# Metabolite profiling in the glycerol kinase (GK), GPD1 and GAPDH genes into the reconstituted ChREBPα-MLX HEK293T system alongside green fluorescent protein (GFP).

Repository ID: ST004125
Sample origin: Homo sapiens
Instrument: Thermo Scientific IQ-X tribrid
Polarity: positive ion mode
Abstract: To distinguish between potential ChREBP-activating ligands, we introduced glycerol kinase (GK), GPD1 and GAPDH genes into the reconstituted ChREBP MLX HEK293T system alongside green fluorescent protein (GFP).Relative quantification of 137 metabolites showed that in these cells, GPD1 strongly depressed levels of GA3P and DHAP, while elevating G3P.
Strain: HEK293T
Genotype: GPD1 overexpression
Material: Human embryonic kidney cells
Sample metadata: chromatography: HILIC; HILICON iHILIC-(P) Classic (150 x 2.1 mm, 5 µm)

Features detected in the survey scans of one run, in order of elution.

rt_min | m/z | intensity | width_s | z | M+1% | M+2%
1.69 | 822.637 | 2.3e5 | 6 | - | - | -
1.69 | 311.222 | 2.3e5 | 9 | - | - | -
1.69 | 804.553 | 2.2e5 | 6 | - | - | -
1.69 | 339.217 | 2.1e5 | 10 | - | - | -
1.69 | 367.212 | 2.0e5 | 15 | - | - | -
1.69 | 313.201 | 2.0e5 | 12 | - | - | -
1.69 | 351.217 | 2.0e5 | 9 | - | - | -
1.69 | 270.170 | 2.0e5 | 7 | - | - | -
1.69 | 335.186 | 1.9e5 | 9 | - | - | -
1.69 | 277.180 | 1.8e5 | 7 | - | - | -
1.69 | 328.212 | 1.6e5 | 6 | - | - | -
1.69 | 321.170 | 1.6e5 | 13 | - | - | -
1.69 | 267.196 | 1.6e5 | 12 | - | - | -
1.69 | 381.228 | 1.6e5 | 10 | - | - | -
1.69 | 356.207 | 1.5e5 | 6 | - | - | -
1.69 | 372.202 | 1.5e5 | 10 | - | - | -
1.69 | 263.164 | 1.5e5 | 13 | - | - | -
1.69 | 342.192 | 1.4e5 | 6 | - | - | -
1.69 | 358.187 | 1.3e5 | 16 | - | - | -
1.69 | 365.233 | 1.3e5 | 7 | - | - | -
1.71 | 84.509 | 7.1e5 | 7 | - | - | -
1.71 | 316.176 | 6.9e5 | 9 | - | - | -
1.71 | 141.091 | 6.8e5 | 15 | - | - | -
1.71 | 774.599 | 6.8e5 | 7 | 1 | 40 | -
1.71 | 766.575 | 6.7e5 | 7 | 1 | 42 | -
1.71 | 311.185 | 5.8e5 | 13 | - | - | -
1.71 | 211.097 | 5.5e5 | 16 | - | - | -
1.71 | 195.102 | 5.4e5 | 16 | - | - | -
1.71 | 244.155 | 5.0e5 | 10 | - | - | -
1.71 | 84.511 | 5.0e5 | 7 | - | - | -
1.71 | 314.160 | 4.8e5 | 7 | - | - | -
1.71 | 330.192 | 4.6e5 | 10 | - | - | -
1.71 | 281.175 | 4.4e5 | 15 | - | - | -
1.71 | 87.400 | 3.8e5 | 7 | - | - | -
1.71 | 325.164 | 3.5e5 | 16 | - | - | -
1.71 | 288.192 | 3.2e5 | 9 | - | - | -
1.71 | 239.164 | 3.0e5 | 12 | - | - | -
1.71 | 84.620 | 3.0e5 | 6 | - | - | -
1.71 | 221.117 | 2.9e5 | 19 | - | - | -
1.71 | 339.180 | 2.7e5 | 16 | - | - | -
1.71 | 346.223 | 2.7e5 | 12 | - | - | -
1.71 | 87.401 | 2.7e5 | 6 | - | - | -
1.71 | 307.191 | 2.6e5 | 13 | - | - | -
1.71 | 353.196 | 2.5e5 | 13 | - | - | -
1.71 | 360.239 | 2.5e5 | 10 | - | - | -
1.71 | 307.154 | 2.4e5 | 12 | - | - | -
1.71 | 314.197 | 2.3e5 | 9 | - | - | -
1.71 | 316.212 | 2.3e5 | 12 | - | - | -
1.71 | 320.207 | 2.2e5 | 13 | - | - | -
1.71 | 84.622 | 2.2e5 | 6 | - | - | -
1.71 | 388.234 | 2.1e5 | 12 | - | - | -
1.71 | 800.617 | 2.0e5 | 6 | - | - | -
1.71 | 230.139 | 2.0e5 | 13 | - | - | -
1.71 | 221.154 | 2.0e5 | 12 | - | - | -
1.71 | 84.396 | 1.9e5 | 6 | - | - | -
1.71 | 212.165 | 1.8e5 | 13 | - | - | -
1.71 | 161.133 | 1.6e5 | 16 | - | - | -
1.71 | 383.243 | 1.6e5 | 12 | - | - | -
1.71 | 369.227 | 1.5e5 | 12 | - | - | -
1.71 | 402.249 | 1.4e5 | 9 | - | - | -
1.71 | 379.212 | 1.2e5 | 9 | - | - | -
1.71 | 291.196 | 1.1e5 | 9 | - | - | -
1.71 | 397.222 | 1.1e5 | 13 | - | - | -
1.74 | 81.394 | 7.0e5 | 7 | - | - | -
1.74 | 246.170 | 6.9e5 | 6 | - | - | -
1.74 | 229.144 | 6.8e5 | 9 | - | - | -
1.74 | 251.128 | 6.6e5 | 10 | - | - | -
1.74 | 297.170 | 6.6e5 | 12 | 1 | 24 | -
1.74 | 744.554 | 6.1e5 | 9 | - | - | -
1.74 | 285.170 | 5.8e5 | 15 | 1 | 16 | -
1.74 | 720.552 | 5.8e5 | 7 | - | - | -
1.74 | 690.544 | 5.7e5 | 7 | 1 | 53 | -
1.74 | 770.510 | 5.1e5 | 7 | 1 | 46 | -
1.74 | 81.396 | 5.1e5 | 7 | - | - | -
1.74 | 728.522 | 4.0e5 | 6 | - | - | -
1.74 | 84.285 | 3.9e5 | 6 | - | - | -
1.74 | 279.159 | 3.7e5 | 15 | - | - | -
1.74 | 374.218 | 3.5e5 | 10 | - | - | -
1.74 | 81.506 | 3.1e5 | 7 | - | - | -
1.74 | 297.133 | 2.9e5 | 9 | - | - | -
1.74 | 84.287 | 2.9e5 | 6 | - | - | -
1.74 | 351.180 | 2.9e5 | 9 | - | - | -
1.74 | 249.149 | 2.8e5 | 13 | - | - | -
1.74 | 337.164 | 2.7e5 | 13 | - | - | -
1.74 | 183.137 | 2.5e5 | 9 | - | - | -
1.74 | 279.122 | 2.4e5 | 21 | - | - | -
1.74 | 311.149 | 2.4e5 | 26 | - | - | -
1.74 | 293.138 | 2.4e5 | 9 | - | - | -
1.74 | 323.148 | 2.3e5 | 18 | - | - | -
1.74 | 81.507 | 2.1e5 | 6 | - | - | -
1.74 | 337.201 | 1.9e5 | 13 | - | - | -
1.74 | 365.196 | 1.9e5 | 12 | - | - | -
1.74 | 329.159 | 1.9e5 | 7 | - | - | -
1.74 | 165.128 | 1.7e5 | 13 | - | - | -
1.74 | 367.174 | 1.5e5 | 16 | - | - | -
1.74 | 381.190 | 1.5e5 | 16 | - | - | -
1.74 | 369.191 | 1.3e5 | 22 | - | - | -
1.74 | 395.206 | 1.2e5 | 21 | - | - | -
1.74 | 432.260 | 1.1e5 | 6 | - | - | -
1.74 | 385.223 | 1.1e5 | 6 | - | - | -
1.74 | 217.123 | 1.1e5 | 12 | - | - | -
1.74 | 249.112 | 9.3e4 | 22 | - | - | -
1.76 | 111.081 | 7.2e5 | 15 | - | - | -
1.76 | 315.181 | 6.6e5 | 7 | - | - | -
1.76 | 269.175 | 6.6e5 | 13 | - | - | -
1.76 | 193.123 | 6.2e5 | 19 | - | - | -
1.76 | 167.107 | 6.0e5 | 18 | - | - | -
1.76 | 692.559 | 5.4e5 | 7 | 1 | 47 | -
1.76 | 692.523 | 5.2e5 | 6 | 1 | 34 | -
1.76 | 251.164 | 5.1e5 | 15 | - | - | -
1.76 | 328.223 | 4.7e5 | 9 | - | - | -
1.76 | 265.144 | 4.6e5 | 13 | - | - | -
1.76 | 313.165 | 4.3e5 | 12 | - | - | -
1.76 | 299.149 | 4.0e5 | 15 | - | - | -
1.76 | 327.180 | 4.0e5 | 13 | - | - | -
1.76 | 341.196 | 3.8e5 | 15 | - | - | -
1.76 | 113.060 | 3.7e5 | 24 | - | - | -
1.76 | 227.092 | 3.7e5 | 7 | - | - | -
1.76 | 235.133 | 3.7e5 | 18 | - | - | -
1.76 | 123.117 | 3.5e5 | 16 | - | - | -
1.76 | 302.160 | 3.3e5 | 24 | - | - | -
1.76 | 243.159 | 3.3e5 | 18 | - | - | -
1.76 | 125.096 | 3.2e5 | 21 | - | - | -
1.76 | 323.186 | 3.1e5 | 15 | - | - | -
1.76 | 327.217 | 2.9e5 | 13 | - | - | -
1.76 | 329.196 | 2.9e5 | 9 | - | - | -
1.76 | 151.112 | 2.8e5 | 24 | - | - | -
1.76 | 346.187 | 2.7e5 | 22 | - | - | -
1.76 | 237.112 | 2.7e5 | 21 | - | - | -
1.76 | 360.202 | 2.7e5 | 12 | - | - | -
1.76 | 235.169 | 2.0e5 | 18 | - | - | -
1.76 | 125.060 | 2.0e5 | 19 | - | - | -
1.76 | 219.138 | 2.0e5 | 15 | - | - | -
1.76 | 265.180 | 1.8e5 | 16 | - | - | -
1.76 | 301.201 | 1.7e5 | 9 | - | - | -
1.76 | 357.191 | 1.7e5 | 12 | - | - | -
1.76 | 149.096 | 1.7e5 | 21 | - | - | -
1.76 | 304.212 | 1.7e5 | 19 | - | - | -
1.76 | 355.212 | 1.6e5 | 16 | - | - | -
1.76 | 191.107 | 1.6e5 | 21 | - | - | -
1.76 | 175.112 | 1.6e5 | 15 | - | - | -
1.76 | 343.212 | 1.6e5 | 10 | - | - | -
1.76 | 177.091 | 1.6e5 | 24 | - | - | -
1.76 | 233.154 | 1.5e5 | 12 | - | - | -
1.76 | 404.229 | 1.5e5 | 15 | - | - | -
1.76 | 289.165 | 1.4e5 | 10 | - | - | -
1.76 | 383.206 | 1.4e5 | 15 | - | - | -
1.76 | 343.175 | 1.3e5 | 15 | - | - | -
1.76 | 135.081 | 1.3e5 | 18 | - | - | -
1.76 | 418.244 | 1.3e5 | 9 | - | - | -
1.76 | 390.249 | 1.3e5 | 7 | - | - | -
1.76 | 390.213 | 1.3e5 | 13 | - | - | -
1.76 | 355.175 | 1.2e5 | 31 | - | - | -
1.76 | 264.144 | 1.1e5 | 21 | - | - | -
1.76 | 317.160 | 1.0e5 | 12 | - | - | -
1.79 | 257.139 | 7.3e5 | 10 | 1 | 17 | -
1.79 | 301.165 | 6.8e5 | 7 | - | - | -
1.79 | 243.123 | 6.6e5 | 9 | - | - | -
1.79 | 137.096 | 6.5e5 | 15 | - | - | -
1.79 | 251.139 | 6.3e5 | 4 | - | - | -
1.79 | 237.149 | 6.2e5 | 13 | - | - | -
1.79 | 255.159 | 6.2e5 | 15 | 1 | 16 | -
1.79 | 157.086 | 5.9e5 | 6 | - | - | -
1.79 | 213.149 | 5.0e5 | 10 | - | - | -
1.79 | 109.101 | 4.5e5 | 18 | - | - | -
1.79 | 205.122 | 4.4e5 | 9 | - | - | -
1.79 | 279.094 | 4.1e5 | 9 | - | - | -
1.79 | 181.122 | 4.1e5 | 19 | - | - | -
1.79 | 273.170 | 3.8e5 | 9 | - | - | -
1.79 | 215.092 | 3.6e5 | 4 | - | - | -
1.79 | 177.128 | 3.3e5 | 13 | - | - | -
1.79 | 750.564 | 3.1e5 | 6 | - | - | -
1.79 | 287.186 | 3.1e5 | 10 | - | - | -
1.79 | 376.234 | 3.0e5 | 10 | - | - | -
1.79 | 299.186 | 2.8e5 | 15 | - | - | -
1.79 | 99.044 | 2.7e5 | 10 | - | - | -
1.79 | 107.086 | 2.6e5 | 19 | - | - | -
1.79 | 135.117 | 2.4e5 | 16 | - | - | -
1.79 | 261.133 | 2.2e5 | 6 | - | - | -
1.79 | 341.159 | 1.9e5 | 13 | - | - | -
1.79 | 262.129 | 1.9e5 | 6 | - | - | -
1.79 | 133.101 | 1.7e5 | 16 | - | - | -
1.79 | 191.143 | 1.5e5 | 13 | - | - | -
1.79 | 233.117 | 1.3e5 | 10 | - | - | -
1.79 | 259.118 | 1.2e5 | 13 | - | - | -
1.79 | 159.117 | 9.4e4 | 12 | - | - | -
1.79 | 362.182 | 9.2e4 | 7 | - | - | -
1.81 | 278.160 | 6.9e5 | 6 | - | - | -
1.81 | 227.164 | 6.6e5 | 7 | - | - | -
1.81 | 139.112 | 6.3e5 | 13 | - | - | -
1.81 | 311.090 | 5.9e5 | 4 | - | - | -
1.81 | 109.065 | 5.5e5 | 12 | - | - | -
1.81 | 215.128 | 5.3e5 | 9 | - | - | -
1.81 | 209.154 | 4.9e5 | 9 | - | - | -
1.81 | 281.138 | 4.6e5 | 18 | - | - | -
1.81 | 273.091 | 4.4e5 | 6 | - | - | -
1.81 | 237.133 | 4.4e5 | 6 | - | - | -
1.81 | 199.097 | 4.3e5 | 24 | - | - | -
1.81 | 273.133 | 4.0e5 | 9 | - | - | -
1.81 | 181.086 | 3.9e5 | 18 | - | - | -
